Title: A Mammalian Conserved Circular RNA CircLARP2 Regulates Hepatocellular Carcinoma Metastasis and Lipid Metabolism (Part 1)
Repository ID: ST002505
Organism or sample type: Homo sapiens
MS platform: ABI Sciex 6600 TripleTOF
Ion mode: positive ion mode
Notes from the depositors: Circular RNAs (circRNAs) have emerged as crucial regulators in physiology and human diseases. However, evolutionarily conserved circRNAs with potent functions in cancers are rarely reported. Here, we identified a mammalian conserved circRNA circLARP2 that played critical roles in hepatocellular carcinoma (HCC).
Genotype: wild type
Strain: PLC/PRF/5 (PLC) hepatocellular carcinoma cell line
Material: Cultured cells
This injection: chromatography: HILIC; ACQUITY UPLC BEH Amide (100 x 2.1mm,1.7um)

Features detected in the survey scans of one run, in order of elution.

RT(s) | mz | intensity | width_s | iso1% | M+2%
293 | 1175.774 | 2.9e3 | 4 | - | -
293 | 669.902 | 2.5e3 | 11 | - | -
293 | 788.837 | 2.1e3 | 7 | - | -
293 | 73.084 | 2.0e3 | 3 | - | -
293 | 420.963 | 2.0e3 | 7 | - | -
293 | 1041.807 | 2.0e3 | 4 | 67 | -
293 | 236.184 | 1.8e3 | 11 | - | -
293 | 551.922 | 1.2e4 | 8 | - | -
293 | 434.866 | 9.5e3 | 12 | - | -
293 | 183.084 | 5.0e3 | 13 | - | -
293 | 983.785 | 4.9e3 | 5 | - | -
293 | 789.825 | 4.8e3 | 7 | - | -
293 | 1075.789 | 4.1e3 | 9 | 53 | 104
293 | 751.870 | 3.8e3 | 8 | 46 | -
293 | 667.913 | 3.5e3 | 3 | - | -
293 | 450.980 | 3.0e3 | 3 | - | -
293 | 672.972 | 2.9e3 | 6 | - | -
293 | 944.835 | 2.8e3 | 8 | 58 | -
293 | 197.994 | 2.4e3 | 7 | - | -
293 | 617.882 | 2.4e3 | 6 | - | -
293 | 624.869 | 2.3e3 | 5 | - | -
293 | 1062.663 | 2.0e3 | 6 | - | -
293 | 654.869 | 1.9e3 | 5 | - | -
294 | 1020.730 | 1.3e4 | 7 | 31 | 41
294 | 1018.729 | 1.1e4 | 9 | 49 | -
294 | 826.771 | 1.0e4 | 9 | 25 | 25
294 | 883.814 | 8.4e3 | 7 | 43 | 89
294 | 631.818 | 8.3e3 | 10 | - | -
294 | 688.857 | 7.9e3 | 7 | - | -
294 | 924.754 | 5.8e3 | 11 | 38 | 29
294 | 1116.707 | 5.6e3 | 7 | 76 | -
294 | 845.849 | 4.6e3 | 7 | - | -
294 | 136.521 | 4.0e3 | 12 | - | -
294 | 1079.759 | 3.5e3 | 4 | 49 | 88
294 | 415.019 | 2.4e3 | 5 | - | -
294 | 279.113 | 2.3e3 | 3 | - | -
294 | 1179.732 | 2.2e3 | 7 | - | -
295 | 649.896 | 1.2e4 | 7 | - | -
295 | 728.794 | 1.1e4 | 9 | 25 | -
295 | 787.826 | 8.8e3 | 9 | - | -
295 | 395.921 | 8.3e3 | 9 | 17 | -
295 | 1118.704 | 6.8e3 | 7 | 60 | 51
295 | 147.043 | 6.7e3 | 17 | - | -
295 | 651.895 | 6.7e3 | 8 | - | -
295 | 331.865 | 6.4e3 | 6 | - | -
295 | 885.796 | 6.2e3 | 7 | 31 | 47
295 | 981.801 | 5.4e3 | 7 | - | -
295 | 140.936 | 5.0e3 | 12 | - | -
295 | 904.779 | 3.2e3 | 8 | - | -
295 | 527.200 | 2.8e3 | 10 | - | -
295 | 261.991 | 2.7e3 | 9 | - | -
295 | 902.914 | 2.7e3 | 6 | - | -
295 | 1178.743 | 2.4e3 | 5 | - | -
295 | 497.857 | 2.1e3 | 3 | - | -
295 | 710.926 | 2.0e3 | 5 | - | -
295 | 692.822 | 2.0e3 | 7 | - | -
295 | 624.879 | 3.3e3 | 9 | - | -
295 | 573.901 | 2.7e3 | 10 | - | -
295 | 710.830 | 2.5e3 | 5 | - | -
295 | 338.886 | 2.4e3 | 10 | - | -
295 | 906.776 | 2.1e3 | 5 | - | -
296 | 666.760 | 1.0e4 | 5 | - | -
296 | 710.820 | 4.3e3 | 5 | - | -
296 | 394.925 | 4.1e3 | 8 | - | -
296 | 477.019 | 3.8e3 | 5 | - | -
296 | 298.950 | 2.6e3 | 8 | - | -
296 | 437.971 | 2.4e3 | 10 | - | -
296 | 842.881 | 2.4e3 | 3 | - | -
296 | 985.772 | 2.2e3 | 8 | - | -
296 | 680.831 | 2.1e3 | 9 | - | -
296 | 662.794 | 1.8e3 | 5 | - | -
297 | 438.031 | 1.3e4 | 4 | 19 | 25
297 | 731.961 | 4.1e3 | 4 | - | -
297 | 495.092 | 2.9e3 | 5 | - | -
297 | 691.036 | 2.7e3 | 6 | - | -
297 | 733.956 | 2.4e3 | 3 | - | -
297 | 789.011 | 1.9e3 | 6 | - | -
297 | 414.893 | 1.1e4 | 6 | 19 | 36
297 | 536.007 | 1.1e4 | 5 | 19 | 34
297 | 633.985 | 9.2e3 | 5 | - | -
297 | 486.836 | 5.1e3 | 4 | - | -
297 | 166.057 | 3.5e3 | 16 | - | -
297 | 611.853 | 3.4e3 | 5 | - | -
297 | 220.900 | 2.9e3 | 2 | - | -
297 | 543.167 | 2.3e3 | 3 | - | -
297 | 575.001 | 2.2e3 | 3 | - | -
297 | 593.059 | 2.1e3 | 5 | - | -
297 | 245.084 | 2.0e3 | 6 | - | -
298 | 397.113 | 6.7e3 | 7 | 18 | 23
298 | 635.984 | 5.6e3 | 5 | - | -
298 | 445.194 | 5.0e3 | 5 | - | -
298 | 292.879 | 4.6e3 | 9 | - | -
298 | 374.830 | 3.7e3 | 7 | - | -
298 | 182.057 | 3.1e3 | 4 | - | -
298 | 256.983 | 2.5e3 | 6 | - | -
298 | 975.789 | 2.5e3 | 3 | - | -
298 | 84.910 | 2.2e3 | 13 | - | -
298 | 166.950 | 1.9e3 | 8 | - | -
299 | 567.911 | 7.7e3 | 5 | - | -
299 | 644.920 | 7.4e3 | 4 | - | -
299 | 779.842 | 6.0e3 | 4 | 32 | -
299 | 493.070 | 5.8e3 | 4 | - | -
299 | 721.797 | 5.0e3 | 4 | - | -
299 | 742.899 | 3.6e3 | 3 | - | -
299 | 689.027 | 3.3e3 | 3 | - | -
299 | 704.944 | 3.3e3 | 4 | 48 | -
299 | 525.842 | 3.2e3 | 5 | - | -
299 | 802.916 | 3.0e3 | 4 | - | -
299 | 606.961 | 2.6e3 | 4 | - | -
299 | 934.866 | 1.8e3 | 3 | - | -
299 | 388.937 | 1.4e4 | 5 | - | -
299 | 639.929 | 6.5e3 | 4 | - | -
299 | 665.885 | 6.4e3 | 4 | - | -
299 | 427.870 | 6.1e3 | 4 | - | -
299 | 720.931 | 5.7e3 | 4 | - | -
299 | 469.935 | 5.5e3 | 5 | - | -
299 | 834.884 | 4.6e3 | 3 | - | -
299 | 623.821 | 3.7e3 | 4 | - | -
299 | 722.942 | 3.5e3 | 4 | - | -
299 | 546.939 | 3.2e3 | 5 | - | -
299 | 836.890 | 2.7e3 | 4 | - | -
299 | 699.960 | 2.5e3 | 4 | - | -
299 | 932.857 | 2.1e3 | 3 | - | -
300 | 371.960 | 1.3e4 | 6 | - | -
300 | 508.985 | 1.2e4 | 5 | 17 | -
300 | 598.004 | 1.0e4 | 4 | - | -
300 | 622.956 | 6.8e3 | 3 | - | -
300 | 775.973 | 5.9e3 | 3 | - | -
300 | 273.984 | 5.5e3 | 4 | - | -
300 | 697.981 | 5.0e3 | 3 | - | -
300 | 524.979 | 4.8e3 | 4 | - | -
300 | 347.923 | 4.0e3 | 3 | - | -
300 | 624.952 | 2.8e3 | 4 | - | -
300 | 680.001 | 2.8e3 | 4 | - | -
300 | 776.840 | 2.5e3 | 3 | - | -
300 | 596.921 | 2.4e3 | 3 | - | -
300 | 889.928 | 2.3e3 | 3 | - | -
300 | 268.139 | 2.3e3 | 6 | - | -
300 | 447.945 | 2.2e3 | 4 | - | -
300 | 701.966 | 2.0e3 | 4 | - | -
300 | 493.011 | 2.0e3 | 4 | - | -
301 | 846.991 | 1.6e4 | 3 | 31 | 82
301 | 904.040 | 1.2e4 | 3 | - | -
301 | 411.010 | 1.1e4 | 6 | 21 | 29
301 | 345.924 | 8.8e3 | 5 | - | -
301 | 677.998 | 5.3e3 | 4 | - | -
301 | 831.017 | 4.6e3 | 3 | - | -
301 | 94.929 | 4.3e3 | 10 | - | -
301 | 194.982 | 3.9e3 | 6 | - | -
301 | 833.024 | 3.3e3 | 3 | - | -
301 | 752.022 | 2.9e3 | 4 | - | -
301 | 662.006 | 2.8e3 | 4 | - | -
301 | 498.941 | 2.5e3 | 3 | - | -
301 | 249.946 | 2.2e3 | 4 | - | -
301 | 651.959 | 2.1e3 | 4 | - | -
301 | 191.390 | 2.0e3 | 6 | - | -
301 | 450.960 | 1.8e3 | 4 | - | -
302 | 902.031 | 1.5e4 | 4 | - | -
302 | 804.058 | 1.4e4 | 3 | 33 | -
302 | 564.027 | 1.3e4 | 4 | - | -
302 | 502.030 | 1.3e4 | 4 | - | -
302 | 959.082 | 1.1e4 | 3 | 28 | 43
302 | 635.063 | 7.2e3 | 4 | - | -
302 | 580.019 | 5.4e3 | 4 | - | -
302 | 958.075 | 5.2e3 | 3 | - | -
302 | 553.982 | 4.4e3 | 3 | - | -
302 | 482.910 | 4.1e3 | 3 | - | -
302 | 808.065 | 4.0e3 | 3 | - | -
302 | 735.040 | 3.6e3 | 4 | - | -
302 | 655.053 | 3.5e3 | 3 | - | -
302 | 548.114 | 3.1e3 | 4 | - | -
302 | 637.069 | 2.8e3 | 4 | - | -
302 | 548.054 | 2.6e3 | 4 | - | -
302 | 441.947 | 2.5e3 | 4 | - | -
302 | 582.018 | 2.3e3 | 3 | - | -
302 | 815.027 | 2.2e3 | 4 | - | -
302 | 635.930 | 2.0e3 | 3 | - | -
302 | 762.990 | 4.4e3 | 4 | - | -
302 | 68.048 | 4.1e3 | 7 | - | -
302 | 609.971 | 4.0e3 | 4 | - | -
302 | 376.986 | 3.5e3 | 5 | - | -
302 | 544.022 | 3.3e3 | 4 | - | -
302 | 466.069 | 2.6e3 | 3 | - | -
302 | 329.948 | 2.5e3 | 4 | - | -
302 | 549.952 | 2.4e3 | 5 | - | -
302 | 916.009 | 2.0e3 | 3 | - | -
302 | 532.007 | 1.8e3 | 4 | - | -
303 | 513.998 | 1.4e4 | 3 | - | -
303 | 496.023 | 1.0e4 | 3 | - | -
303 | 665.018 | 9.6e3 | 3 | - | -
303 | 659.230 | 9.0e3 | 4 | - | -
303 | 456.957 | 8.8e3 | 4 | - | -
303 | 396.934 | 6.8e3 | 4 | - | -
303 | 818.037 | 5.3e3 | 3 | - | -
303 | 578.006 | 5.3e3 | 3 | - | -
303 | 154.026 | 3.6e3 | 6 | - | -
303 | 649.041 | 3.4e3 | 4 | - | -
303 | 213.014 | 3.0e3 | 4 | - | -
303 | 802.060 | 2.6e3 | 3 | - | -
303 | 776.976 | 2.2e3 | 4 | - | -
